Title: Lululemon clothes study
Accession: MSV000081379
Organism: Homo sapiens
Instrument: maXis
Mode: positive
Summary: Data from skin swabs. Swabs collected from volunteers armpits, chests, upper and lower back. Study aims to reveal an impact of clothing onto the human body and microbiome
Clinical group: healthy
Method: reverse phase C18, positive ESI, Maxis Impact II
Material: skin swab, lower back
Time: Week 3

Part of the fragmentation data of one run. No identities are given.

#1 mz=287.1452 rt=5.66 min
LARGE: m/z 113.060
SMALL: m/z 114.063	125.130	196.103	201.053	210.980	213.149	221.169	221.196	239.198	250.137	251.207	269.209	271.104

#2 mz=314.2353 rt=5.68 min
LARGE: m/z 144.098	149.059	159.122	176.081	279.227	281.171	295.132	297.247
SMALL: m/z 95.093	96.086	105.065	121.100	167.141	181.122	213.115	263.069	263.166	283.202

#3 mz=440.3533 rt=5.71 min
LARGE: m/z 423.335
SMALL: m/z 95.087	125.093	127.074	133.088	151.094	163.116	175.115	177.110	189.096	201.119	205.095	229.073	251.112	259.076	277.139	362.250	424.345

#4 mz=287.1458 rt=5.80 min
LARGE: m/z 113.060
SMALL: m/z 114.067	119.085	161.137	162.973	164.080	187.048	196.172	207.207	217.182	235.130	235.201	240.187	253.207	254.073	267.056	269.212	271.218

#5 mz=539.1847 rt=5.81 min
LARGE: m/z 539.189
SMALL: m/z 155.093	189.144	201.132	209.147	211.058	227.132	258.050	263.181	269.214	325.197	347.283	382.184	459.341	506.316	518.342	537.306	537.336

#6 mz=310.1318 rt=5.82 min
LARGE: m/z 291.193	291.254	310.133
SMALL: m/z 125.132	133.087	142.170	151.106	153.095	160.123	165.069	193.133	236.094	245.187	257.187	292.203	292.239	293.206	308.295

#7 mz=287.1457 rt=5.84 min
LARGE: m/z 113.061	253.222
SMALL: m/z 112.979	113.100	114.067	161.128	193.192	194.195	213.187	223.033	235.290	239.198	247.151	251.193	265.169	269.212	271.203	271.230

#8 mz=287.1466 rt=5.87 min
LARGE: m/z 95.131	113.059	174.991	239.192	253.129
SMALL: m/z 114.065	115.061	193.161	213.126	228.130	233.187	241.139	245.064	253.213	263.036	269.166	285.091	285.128

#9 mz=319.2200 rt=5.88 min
LARGE: m/z 113.093	124.039	125.041	143.109	145.101	159.013	179.159	199.168	203.186	206.154	258.214	267.245	285.245	299.161	301.210	302.217	303.244	303.288

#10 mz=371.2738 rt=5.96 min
LARGE: m/z 371.278
SMALL: m/z 121.100	146.105	147.118	169.126	170.117	202.998	209.101	257.107	268.272	279.227	283.261	285.128	329.193	347.157	353.329	367.181	369.157

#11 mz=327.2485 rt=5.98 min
LARGE: m/z 327.253
SMALL: m/z 95.028	127.058	145.096	147.063	185.039	221.155	221.181	226.101	228.127	262.210	303.073	303.205	307.269	309.213	310.310	325.235	325.249

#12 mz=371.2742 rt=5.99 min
LARGE: m/z 371.277
SMALL: m/z 99.989	107.086	119.088	156.081	183.131	190.958	200.215	224.099	229.141	229.190	237.068	279.233	280.156	353.220	353.272	364.184	369.316

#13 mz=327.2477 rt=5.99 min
LARGE: m/z 327.249
SMALL: m/z 97.105	111.082	121.098	125.101	135.117	162.143	176.025	190.969	211.162	228.103	237.147	248.250	249.262	280.306	285.071	325.265	325.376

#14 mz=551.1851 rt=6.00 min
LARGE: m/z 149.059	193.088	548.362
SMALL: m/z 91.058	105.037	107.043	109.070	133.087	134.096	164.114	194.088	227.140	293.150	341.100	388.273	476.808	496.280	549.294

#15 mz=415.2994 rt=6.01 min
LARGE: m/z 129.057	363.163	415.303
SMALL: m/z 111.117	135.112	168.089	177.118	181.081	194.036	206.091	211.153	217.201	235.009	244.160	260.115	351.191	382.172	413.300

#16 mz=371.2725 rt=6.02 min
LARGE: m/z 371.276
SMALL: m/z 93.072	163.148	167.089	189.119	203.057	222.082	225.072	228.162	231.047	259.133	265.058	281.093	305.194	353.263	355.145	357.153	363.162

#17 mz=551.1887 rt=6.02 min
LARGE: m/z 105.033	149.059	193.083
SMALL: m/z 77.093	97.063	127.116	150.030	150.060	195.106	206.119	206.984	235.137	291.012	367.181	424.229	508.783	514.427	549.314

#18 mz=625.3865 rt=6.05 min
LARGE: m/z 625.390
SMALL: m/z 123.120	127.077	142.084	145.103	155.137	183.099	237.123	239.173	275.165	297.036	303.136	365.137	366.137	439.254	552.269	622.043	622.437

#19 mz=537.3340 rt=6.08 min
LARGE: m/z 537.335
SMALL: m/z 105.033	107.101	121.115	133.096	211.063	227.135	227.162	291.192	302.103	341.046	351.205	363.124	364.123	365.188	409.051	481.091	521.358

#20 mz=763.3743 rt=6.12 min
LARGE: m/z 421.231
SMALL: m/z 111.042	179.004	187.087	221.054	221.145	321.139	365.133	366.148	375.146	419.179	420.184	421.140	422.236	423.238	557.272	619.345	657.333

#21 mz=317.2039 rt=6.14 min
LARGE: m/z 111.117	317.206
SMALL: m/z 149.060	150.069	183.139	233.068	241.999	244.113	263.236	271.021	279.107	280.262	281.143	313.069

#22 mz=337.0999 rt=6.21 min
LARGE: m/z 123.083	141.987	149.057	179.103	182.090	183.072	198.158	205.117	209.113	223.128	233.217	237.148	245.195	314.276	316.214	317.156	319.284	335.261

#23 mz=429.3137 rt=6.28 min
LARGE: m/z 429.320
SMALL: m/z 133.973	136.966	141.023	155.001	181.051	211.147	227.099	248.109	268.170	273.144	301.186	307.195	309.128	405.154	412.296	413.283	423.153

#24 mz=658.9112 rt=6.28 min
LARGE: m/z 85.102	121.051	139.144	144.076	218.120	221.062	247.202	261.175	349.183	379.246	435.303	437.354	643.440	650.894	656.412	657.043	657.373	658.918

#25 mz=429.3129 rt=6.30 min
LARGE: m/z 429.316
SMALL: m/z 113.059	117.958	149.105	171.106	187.024	201.062	213.932	227.054	231.960	233.931	241.182	260.993	287.240	392.176	392.220	397.284	427.299

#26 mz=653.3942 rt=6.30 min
LARGE: m/z 653.402
SMALL: m/z 85.104	111.118	125.061	184.084	236.134	237.163	276.157	309.139	337.106	339.161	399.249	405.307	453.153	466.308	508.816	541.581	617.385

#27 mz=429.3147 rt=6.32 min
LARGE: m/z 429.320
SMALL: m/z 85.067	89.060	107.085	159.114	163.108	181.048	225.075	229.196	251.215	252.236	263.153	285.243	288.170	358.197	405.155	406.157	427.255

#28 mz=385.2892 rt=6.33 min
LARGE: m/z 385.291
SMALL: m/z 162.097	173.112	200.994	223.763	263.085	273.177	295.107	319.277	331.650	365.695	367.293	368.202	369.163	375.212	383.209	383.278	383.708

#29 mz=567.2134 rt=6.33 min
LARGE: m/z 111.080	127.148	155.061	165.093	173.157	230.159	249.149	347.111	348.116	389.146	407.218	445.167	445.216	446.187	465.393	489.309	515.188	565.262

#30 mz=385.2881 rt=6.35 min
LARGE: m/z 385.291
SMALL: m/z 91.062	199.006	211.058	222.151	231.033	256.058	276.084	300.099	328.109	343.209	345.160	351.150	367.279	369.142	369.151	370.172	383.277

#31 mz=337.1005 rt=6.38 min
LARGE: m/z 89.063	103.076	121.102	152.098	169.093	175.096	189.092	208.121	209.153	245.229	281.158	291.197	303.192	319.294	320.264	320.289	335.185	335.251

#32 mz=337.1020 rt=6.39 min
LARGE: m/z 337.104
SMALL: m/z 89.068	129.073	157.098	161.120	163.111	229.049	262.227	275.034	291.193	292.912	309.210	319.295	320.193	320.291	335.240	335.309

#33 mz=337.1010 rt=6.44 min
LARGE: m/z 87.051	142.940	151.099	203.180	222.080	287.970	293.201	318.211	319.260	319.286	320.260	320.292	335.210
SMALL: m/z 203.936

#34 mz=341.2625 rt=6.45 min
LARGE: m/z 341.265
SMALL: m/z 95.088	97.066	105.036	142.940	163.080	175.152	193.100	259.258	263.075	265.237	266.172	266.253	279.232	308.670	325.291	339.185	339.229

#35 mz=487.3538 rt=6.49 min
LARGE: m/z 105.068	117.103	118.086	203.179	277.098	299.254	305.163	311.261	320.181	323.203	447.249	482.281	485.350	487.361
SMALL: m/z 143.107	176.096	251.117	468.206

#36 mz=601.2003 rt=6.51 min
LARGE: m/z 381.095	601.203
SMALL: m/z 85.087	128.149	133.081	135.126	150.065	167.102	179.127	203.177	217.195	233.077	233.120	251.171	415.255	479.171	480.164	518.363

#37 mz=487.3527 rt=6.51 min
LARGE: m/z 485.344	487.360
SMALL: m/z 99.119	118.092	164.939	175.149	195.097	211.110	221.142	257.124	309.247	311.250	319.220	333.211	447.119	465.229	476.847	477.843

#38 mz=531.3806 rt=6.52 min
LARGE: m/z 529.366	529.378	531.384
SMALL: m/z 137.096	143.081	160.095	163.110	167.102	189.122	213.114	221.107	283.171	371.249	372.251	443.291	452.347	471.150	529.353

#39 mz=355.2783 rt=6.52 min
LARGE: m/z 355.281
SMALL: m/z 115.964	136.119	177.094	192.948	199.095	230.146	234.237	247.241	269.140	277.217	336.188	353.179	353.269	353.437

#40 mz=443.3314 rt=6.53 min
LARGE: m/z 425.329	443.333
SMALL: m/z 90.061	109.061	112.085	121.065	143.073	179.121	194.128	211.144	222.138	235.143	258.248	389.294	427.274	431.735	435.280	441.318

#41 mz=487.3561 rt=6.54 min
LARGE: m/z 487.356
SMALL: m/z 135.105	166.122	169.162	177.075	243.995	247.028	295.144	315.158	324.131	337.177	355.202	385.183	452.351	458.816	478.509	479.241	485.336

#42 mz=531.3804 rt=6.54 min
LARGE: m/z 531.383
SMALL: m/z 89.058	127.080	155.097	183.209	189.111	223.012	234.075	253.210	293.132	357.217	365.131	375.200	403.708	415.237	431.284	479.433	529.367

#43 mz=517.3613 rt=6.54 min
LARGE: m/z 296.692	517.368
SMALL: m/z 89.061	91.054	97.065	127.138	135.061	147.072	175.101	177.109	183.204	189.160	245.134	261.111	263.126	356.213	369.111	515.364

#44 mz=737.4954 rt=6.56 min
LARGE: m/z 737.500
SMALL: m/z 85.104	88.048	213.221	251.205	264.161	283.177	311.144	355.281	394.264	443.445	509.340	577.116	717.511	733.538	734.428	734.554	735.375

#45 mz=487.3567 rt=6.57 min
LARGE: m/z 487.358
SMALL: m/z 109.099	141.091	150.096	194.944	195.111	196.982	242.076	356.171	365.743	383.660	388.367	391.095	432.310	446.516	469.349	470.332	485.337

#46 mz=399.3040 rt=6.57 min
LARGE: m/z 399.307
SMALL: m/z 97.101	101.073	165.125	185.014	207.055	217.124	223.172	245.075	273.180	301.182	323.231	332.843	337.236	375.196	392.191	395.372	397.298

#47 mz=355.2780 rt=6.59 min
LARGE: m/z 355.283
SMALL: m/z 125.095	155.105	171.116	175.149	181.121	199.093	206.000	214.157	221.140	265.250	277.201	312.225	321.270	339.152	345.197	353.159	353.258

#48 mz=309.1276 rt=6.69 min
LARGE: m/z 309.130
SMALL: m/z 97.099	113.061	123.120	223.095	225.191	236.871	237.853	244.060	270.068	271.133	289.058	291.144	305.706

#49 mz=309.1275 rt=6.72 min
LARGE: m/z 309.129
SMALL: m/z 133.083	189.128	197.103	224.204	229.196	269.997	275.202	287.136	291.256	306.059

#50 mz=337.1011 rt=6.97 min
LARGE: m/z 337.106
SMALL: m/z 141.089	165.095	204.997	267.287	270.982	289.194	295.062	315.849	317.206	319.287	324.651	327.809	335.213	335.240

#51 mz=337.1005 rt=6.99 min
LARGE: m/z 337.104
SMALL: m/z 150.058	154.093	185.112	187.150	245.185	251.910	258.867	268.269	276.876	320.250	335.188

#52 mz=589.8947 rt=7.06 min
LARGE: m/z 111.118	175.093	177.112	190.117	241.247	283.201	385.254	457.317	469.336	484.291	498.345	509.413	547.268	557.946	559.382	577.854	581.362	587.919

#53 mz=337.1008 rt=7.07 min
LARGE: m/z 337.104
SMALL: m/z 107.087	151.094	166.166	176.988	267.864	275.017	281.114	292.111	302.228	316.749	317.242	335.188	335.258

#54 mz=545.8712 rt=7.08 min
LARGE: m/z 83.023	89.064	117.090	131.071	133.086	197.224	227.132	254.137	289.161	320.692	388.317	440.253	486.248	511.348	534.877	537.362	537.866	545.875

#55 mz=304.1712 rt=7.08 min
LARGE: m/z 107.068	113.059	215.891	268.168
SMALL: m/z 113.085	165.902	173.007	220.989	261.904	273.069	279.913	281.896	283.158	287.261	289.262

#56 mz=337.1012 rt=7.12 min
LARGE: m/z 337.103
SMALL: m/z 160.133	316.146	321.241	328.087	335.184

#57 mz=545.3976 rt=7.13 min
LARGE: m/z 545.400
SMALL: m/z 89.066	111.122	117.092	243.283	256.154	260.246	334.230	369.279	377.224	425.328	443.203	449.256	479.285	490.304	491.862	516.757	526.422

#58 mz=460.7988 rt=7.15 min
LARGE: m/z 133.084	460.803
SMALL: m/z 89.057	99.117	133.060	135.099	144.076	161.115	166.066	177.107	189.950	219.139	221.149	329.308	352.697	359.911	450.309	458.350

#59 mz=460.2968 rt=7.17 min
LARGE: m/z 89.059	133.086	449.809	458.347	460.302
SMALL: m/z 134.089	155.086	173.097	184.081	188.102	236.906	283.173	292.071	374.068	394.222	421.254	435.781	458.376

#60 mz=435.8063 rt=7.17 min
LARGE: m/z 83.084	89.062	123.083	133.058	133.085	143.086	144.078	155.098	166.095	177.118	207.099	210.115	239.161	329.187	377.208	419.873	421.291	427.298
